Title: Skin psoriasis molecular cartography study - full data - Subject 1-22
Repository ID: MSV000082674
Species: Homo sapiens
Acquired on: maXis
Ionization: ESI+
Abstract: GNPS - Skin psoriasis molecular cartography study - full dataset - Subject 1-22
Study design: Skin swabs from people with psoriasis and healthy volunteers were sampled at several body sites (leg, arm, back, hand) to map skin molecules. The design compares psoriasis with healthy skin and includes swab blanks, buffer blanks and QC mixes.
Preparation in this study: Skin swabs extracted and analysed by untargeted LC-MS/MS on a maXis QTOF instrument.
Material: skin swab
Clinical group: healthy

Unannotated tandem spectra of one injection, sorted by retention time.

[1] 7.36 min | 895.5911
m/z	интенсивность
117.0967	19
133.0820	11
189.0441	12
206.1456	11
211.0580	13
225.1497	10
227.1364	8
239.1488	12
283.2646	8
284.2643	18
291.2105	9
353.2267	8
363.2850	10
413.3035	11
461.0268	8
466.3765	8
569.2696	15
807.9768	12
891.6536	12
892.6605	8
893.5995	16
895.5983	100

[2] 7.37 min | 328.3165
m/z	интенсивность
95.0873	10
96.0855	11
109.0964	12
195.1801	15
238.2253	11
245.2248	11
309.1379	11
326.1570	5
328.3197	100

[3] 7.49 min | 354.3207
m/z	интенсивность
89.0415	4
95.0832	6
97.0455	3
101.0677	6
117.0739	7
127.0931	6
131.0852	4
135.0901	7
145.1040	13
149.0983	4
197.1720	5
197.2239	5
229.1926	4
274.9726	6
285.2618	3
313.2922	35
331.3007	90
332.3028	34
333.3075	12
349.3109	3
354.3174	100

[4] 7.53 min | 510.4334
m/z	интенсивность
89.0583	20
95.0854	5
99.1143	5
117.0937	7
133.0896	15
197.0781	11
221.1446	8
239.1482	6
239.2396	5
257.2512	6
263.1526	5
283.1747	17
299.2873	12
344.3167	6
385.1901	6
405.3575	7
493.3564	6
493.4115	100
494.4142	24
495.3561	5
507.3286	6
510.4367	58

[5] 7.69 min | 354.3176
m/z	интенсивность
95.0171	7
109.0981	3
113.0643	3
113.0778	3
118.0820	5
131.0838	3
139.0761	3
147.0826	9
163.1048	3
165.0951	3
169.1233	5
301.2809	4
308.2745	3
313.2884	9
331.3035	95
332.3012	39
349.3119	11
354.3169	100

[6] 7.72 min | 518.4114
m/z	интенсивность
99.1189	14
101.0601	10
101.0685	13
135.0803	13
147.1044	11
162.9045	12
171.1026	28
189.1112	17
190.1118	16
197.1387	12
203.0818	9
213.1136	8
227.1257	100
245.1432	20
313.2709	67
315.2877	11
321.2289	10
381.3051	15
483.3827	57
484.3795	11
485.3690	11
496.2211	11

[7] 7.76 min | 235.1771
m/z	интенсивность
86.0941	11
107.9367	6
177.0991	6
235.1776	100

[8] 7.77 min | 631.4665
m/z	интенсивность
95.0886	11
121.1006	11
135.1247	10
171.1078	27
176.1479	16
177.0972	12
182.0886	10
189.1147	14
227.1379	11
229.0545	10
289.2868	15
379.3412	9
407.3705	9
425.3412	16
425.3701	10
426.3736	25
443.3648	17
465.3755	9
467.3444	13
513.3299	9
611.4447	9
631.4742	100

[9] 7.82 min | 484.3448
m/z	интенсивность
81.0293	33
101.0975	39
111.0475	20
115.1110	66
117.0905	55
125.1365	18
173.1557	100
175.1314	39
213.0911	19
223.1385	16
231.1964	56
233.1709	21
251.1855	16
291.2098	17
292.2124	15
292.7387	17
307.2487	18
347.2851	17
349.2654	29
351.2937	18
371.2346	20
482.2404	18

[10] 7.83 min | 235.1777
m/z	интенсивность
86.0971	74
105.0032	6
172.9726	8
235.1808	100

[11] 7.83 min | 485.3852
m/z	интенсивность
99.0767	4
101.0943	8
115.0745	2
115.1097	9
166.1646	3
167.0940	3
169.0306	3
173.1538	13
174.1628	2
175.1340	3
191.1576	2
232.1953	2
233.1623	3
301.2764	2
327.1638	3
341.2360	2
351.2959	3
370.2651	3
427.3035	2
458.8676	2
483.3296	4
485.3809	100

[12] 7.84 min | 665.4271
m/z	интенсивность
137.0587	6
172.0165	7
195.0556	4
201.0432	5
227.1208	6
235.1062	5
283.1678	5
337.0659	5
357.2003	5
385.2351	4
409.1887	4
409.3097	6
457.3859	6
491.3325	5
505.3471	8
628.4551	6
643.5775	5
648.6373	4
663.3958	8
663.4501	19
663.5215	6
665.4222	100

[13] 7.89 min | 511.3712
m/z	интенсивность
95.0892	23
123.0398	23
169.1283	27
175.1416	27
177.1638	32
183.0990	27
188.1431	25
189.1619	82
191.1750	35
201.1596	39
203.1801	100
217.1980	36
241.2050	25
247.1701	28
249.1847	39
255.2173	28
282.1576	28
449.3384	28
452.3652	39
453.3763	40
509.3645	24
511.3732	29

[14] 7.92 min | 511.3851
m/z	интенсивность
81.0322	19
87.0493	22
104.0424	23
109.0647	21
117.0913	21
173.1502	54
175.1297	29
177.1647	23
191.1749	27
199.1419	23
201.1622	43
203.1768	100
205.1975	22
235.1840	21
263.2047	39
275.2086	20
317.2304	20
323.2658	22
391.3386	30
451.3460	54
509.3555	20
511.3904	98

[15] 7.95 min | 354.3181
m/z	интенсивность
95.0156	5
131.0839	6
147.0833	7
149.0992	4
155.1234	6
313.2885	30
314.2918	4
331.3016	100
332.3065	18
349.3129	8
350.3116	4
354.3171	87

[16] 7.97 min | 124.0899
m/z	интенсивность
83.0579	1
124.0863	100

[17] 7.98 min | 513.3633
m/z	интенсивность
81.0311	27
115.0759	12
115.1134	84
117.0944	14
118.0922	10
159.1382	10
173.1554	100
174.1576	21
175.1364	22
185.1311	12
232.1970	27
234.1861	10
249.2027	12
251.1808	10
291.2159	11
307.2451	18
325.2724	10
386.2675	12
407.3014	11
429.2878	15
445.3271	11
487.3163	9

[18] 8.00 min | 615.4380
m/z	интенсивность
109.1040	9
147.1064	4
175.1046	6
177.1120	4
182.1159	5
226.1813	5
227.2345	4
255.1194	5
268.1815	4
283.1722	5
285.2790	4
313.1558	4
358.2560	6
409.3436	4
413.3362	4
421.3615	4
425.3389	9
427.3626	7
442.3932	4
452.3450	4
613.3987	4
615.4399	100

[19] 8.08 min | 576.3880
m/z	интенсивность
97.1012	3
117.0897	8
133.0832	8
166.0909	6
177.1136	13
178.1188	3
221.1380	9
276.1518	4
283.1912	3
333.1855	3
342.3399	3
347.1649	3
377.2143	8
419.2328	4
421.2362	5
525.2946	5
565.3930	7
565.8971	9
566.4028	4
573.9056	20
574.4067	20
576.3879	100

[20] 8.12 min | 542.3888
m/z	интенсивность
76.0766	6
81.0312	11
101.0928	6
115.1103	49
117.0933	31
133.0871	6
157.1114	5
173.1530	100
175.1326	14
197.2235	8
214.1506	15
231.1931	32
233.1709	18
249.2090	7
274.1772	6
276.1542	6
289.2365	22
307.2556	11
311.2261	6
347.2738	9
372.2341	8
429.2767	7

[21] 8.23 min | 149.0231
m/z	интенсивность
121.0327	29
149.0253	100

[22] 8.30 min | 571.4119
m/z	интенсивность
81.0313	13
101.0935	10
115.1098	40
117.0912	26
118.0904	5
173.1530	100
174.1564	11
175.1324	7
185.1363	7
214.1625	5
231.1950	37
232.2023	5
233.1766	18
243.1764	9
249.2076	9
272.2022	11
291.2148	5
311.2328	6
347.2743	7
369.2669	7
371.2342	8
429.2861	7

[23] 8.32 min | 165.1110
m/z	интенсивность
124.0854	34
125.0889	22
125.1131	6
149.0889	14
165.1113	100

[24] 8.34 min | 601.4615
m/z	интенсивность
109.1067	4
113.1336	4
117.0892	6
168.0814	3
175.1295	5
177.1283	6
179.0502	4
231.1572	5
244.1165	4
245.1371	4
301.2740	4
307.1515	5
323.1823	4
345.2119	11
391.3130	5
411.3699	11
424.3196	5
429.3712	6
547.4362	5
587.4374	4
599.4426	4
601.4642	100

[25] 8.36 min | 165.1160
m/z	интенсивность
124.0893	67
125.0827	21
148.0927	18
165.1134	100

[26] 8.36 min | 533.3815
m/z	интенсивность
125.0723	8
149.1060	19
167.0708	15
184.8874	8
246.0809	9
261.1444	10
272.2614	8
275.1638	10
287.0904	9
301.1756	8
311.2619	7
337.1386	8
341.3391	9
354.8521	11
364.9646	9
398.1433	8
451.2804	12
475.3226	9
499.3396	7
499.4783	9
531.3688	14
533.3855	100

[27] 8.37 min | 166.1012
m/z	интенсивность
85.0766	4
124.0860	24
125.0717	8
126.0722	4
166.0979	100

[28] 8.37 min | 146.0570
m/z	интенсивность
104.0442	100
105.9521	8
121.9654	50
123.9658	12
130.0267	6
133.9585	8
146.0532	16

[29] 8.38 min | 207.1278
m/z	интенсивность
165.0685	28
165.1149	95
166.0998	100

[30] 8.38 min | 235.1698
m/z	интенсивность
86.0972	100
95.0887	34
176.1068	21

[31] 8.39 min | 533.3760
m/z	интенсивность
84.0816	8
164.1143	9
169.0298	7
193.1419	9
211.0962	8
227.1301	10
249.9742	7
267.2571	12
272.0416	9
275.2222	6
300.9598	6
318.7857	6
337.3103	7
343.8198	8
377.2700	9
393.3314	9
408.3801	6
426.8473	6
513.4058	6
531.3417	7
531.3776	10
533.3800	100

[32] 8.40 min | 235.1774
m/z	интенсивность
86.0944	16
151.1299	3
189.1383	3
206.1187	4
235.1806	100

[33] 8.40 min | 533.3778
m/z	интенсивность
117.0951	5
141.1647	8
182.0859	8
215.1779	4
227.1259	8
249.1148	8
320.7896	5
341.2026	4
355.2143	4
377.1973	6
377.2257	3
389.2868	4
407.2954	7
459.2189	6
461.3551	4
477.3874	3
489.8013	4
492.1176	3
505.9997	6
513.4060	6
516.5061	4
533.3832	100

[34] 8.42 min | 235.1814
m/z	интенсивность
86.0972	23
235.1798	100

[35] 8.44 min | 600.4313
m/z	интенсивность
81.0309	14
99.0822	6
101.0943	5
115.1121	36
117.0901	30
159.1373	5
173.1532	100
174.1552	10
175.1343	25
185.1339	7
214.1544	21
231.1960	37
233.1744	18
243.1770	8
249.2054	10
289.2423	9
307.2440	7
347.2799	8
371.2398	12
387.2686	5
485.3374	6
487.3253	6

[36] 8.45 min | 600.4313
m/z	интенсивность
81.0329	12
101.0958	7
115.1120	77
117.0915	35
173.1538	100
174.1585	9
175.1359	11
185.1332	13
214.1552	17
231.1947	29
232.2014	7
233.1737	20
243.1730	13
249.2088	7
272.2032	7
289.2407	7
291.2196	7
307.2434	7
347.2800	9
371.2445	13
429.2814	11
485.3400	8

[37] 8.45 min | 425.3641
m/z	интенсивность
121.0973	5
133.1014	15
138.1313	11
145.0976	7
215.1440	4
226.0284	7
255.1339	9
324.3300	14
407.3249	4
423.3351	7
423.4106	8
425.3593	100

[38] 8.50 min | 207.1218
m/z	интенсивность
83.0586	19
125.0854	10
126.0774	8
147.0451	12
148.0857	24
165.1128	42
166.1007	6
179.1381	10
207.1246	100

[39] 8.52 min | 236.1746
m/z	интенсивность
86.0951	100
153.0589	22
153.9320	33
169.0439	23
171.0990	28
176.1075	28
177.0798	26
179.0097	23
217.0964	7
234.0544	29
234.1975	16

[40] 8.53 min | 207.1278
m/z	интенсивность
124.0862	17
148.0825	18
150.0702	15
154.0555	11
165.1117	100
166.0974	20
190.0933	10
192.0782	18

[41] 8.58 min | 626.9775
m/z	интенсивность
81.0313	9
101.0971	7
115.1114	74
116.1127	7
117.0902	39
173.1535	100
174.1557	8
175.1334	23
185.1304	8
231.1950	27
233.1730	26
243.1787	14
249.2022	11
289.2347	12
291.2165	8
349.2607	7
365.2921	6
369.2621	7
371.2474	8
429.2831	9
485.3504	6
487.3227	11

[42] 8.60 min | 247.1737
m/z	интенсивность
124.0230	3
124.0865	100
124.1651	4
126.1070	6
142.9485	11
189.1155	10
190.1180	6
204.1074	10
204.9867	11

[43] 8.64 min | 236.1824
m/z	интенсивность
86.0950	74
134.0936	29
168.8339	27
169.0241	43
236.1861	100

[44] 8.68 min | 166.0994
m/z	интенсивность
97.0779	2
105.0677	2
124.0861	23
125.0689	5
148.0882	2
151.0072	2
166.0967	100

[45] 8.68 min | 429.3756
m/z	интенсивность
121.0641	85
125.0600	75
141.0902	88
175.1100	69
187.1436	52
189.1162	68
213.1573	59
216.1457	99
217.1660	96
234.1921	53
241.1985	61
253.1920	71
265.1429	61
275.2776	100
284.8144	99
289.3003	67
309.2592	55
388.3512	55
391.0244	75
411.3578	100
425.7426	65
427.3871	75

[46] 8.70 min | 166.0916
m/z	интенсивность
80.9482	20
107.0668	10
120.0829	13
122.0191	12
124.0894	100
125.0792	4
125.0964	15
151.0150	18

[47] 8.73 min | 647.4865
m/z	интенсивность
101.0962	10
115.0778	21
115.1128	60
116.1156	7
117.0913	100
159.1364	7
173.1539	93
174.1578	14
175.1323	89
176.1397	9
177.1474	6
231.1930	13
233.1753	76
249.2041	5
251.1881	8
289.2381	8
291.2163	23
349.2564	20
350.2614	7
425.3126	7
483.3500	4
645.4731	6

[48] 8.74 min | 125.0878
m/z	интенсивность
85.0255	7
125.0848	100

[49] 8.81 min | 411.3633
m/z	интенсивность
163.1444	18
242.8487	18
265.0493	15
281.3164	15
284.8078	20
343.0705	11
369.1023	32
393.3624	16
409.2422	13
411.3604	100

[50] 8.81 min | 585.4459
m/z	интенсивность
115.0730	9
161.1120	8
227.2348	9
257.1639	10
267.1140	6
283.2804	9
285.2747	9
301.1879	7
330.2181	8
356.0526	8
369.2994	5
397.3437	7
411.2927	12
411.3611	100
412.3719	31
413.3711	5
416.9672	4
526.2109	9
531.2435	5
558.0034	5
576.7821	5
583.6093	8

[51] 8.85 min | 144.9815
m/z	интенсивность
103.9597	9
104.0431	53
118.0658	8
121.9659	71
122.9677	10
131.9595	3
144.9798	100

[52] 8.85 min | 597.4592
m/z	интенсивность
89.0612	22
168.0395	27
175.1502	22
195.1034	20
223.0955	24
284.8182	23
291.2157	18
315.1920	17
317.2053	21
350.1428	31
363.7939	17
381.2670	21
389.1982	16
411.3602	100
412.3734	60
413.3574	26
432.0665	22
448.3081	24
452.4788	18
496.9904	16
576.4944	15
597.4633	23

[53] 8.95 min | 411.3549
m/z	интенсивность
109.1040	6
111.1186	10
149.0828	4
209.1165	7
211.1481	10
273.2610	10
313.7711	3
395.3636	4
409.1418	5
411.3602	100

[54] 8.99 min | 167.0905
m/z	интенсивность
124.0869	100
125.0818	9
126.0733	18
150.0615	6
151.0162	16

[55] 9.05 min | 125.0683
m/z	интенсивность
84.0551	100
85.0398	96

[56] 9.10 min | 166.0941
m/z	интенсивность
107.0927	1
124.0865	18
125.0877	3
148.0833	6
151.0078	3
166.0968	100

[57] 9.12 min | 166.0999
m/z	интенсивность
124.0876	11
148.0876	3
149.0802	2
151.0042	2
166.0981	100

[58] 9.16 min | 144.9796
m/z	интенсивность
103.0475	6
103.9569	12
104.0442	45
121.9670	80
122.9660	6
129.0289	7
131.9574	10
144.9828	100

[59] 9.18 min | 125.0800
m/z	интенсивность
84.0437	100
107.0598	100

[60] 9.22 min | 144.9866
m/z	интенсивность
99.0540	11
101.0716	7
103.9594	6
104.0451	22
104.9630	7
121.9659	100
123.9629	6
131.9574	5
132.9603	7

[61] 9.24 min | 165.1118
m/z	интенсивность
124.0876	44
165.1124	100

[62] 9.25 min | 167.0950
m/z	интенсивность
82.0263	21
85.0395	33
109.0043	25
124.0861	76
126.0665	20
133.8824	5
149.0276	9
151.0104	29
152.0057	16
167.0967	100

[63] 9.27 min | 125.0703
m/z	интенсивность
124.0399	3
124.0870	100
124.9566	1
125.0424	1
125.0874	19
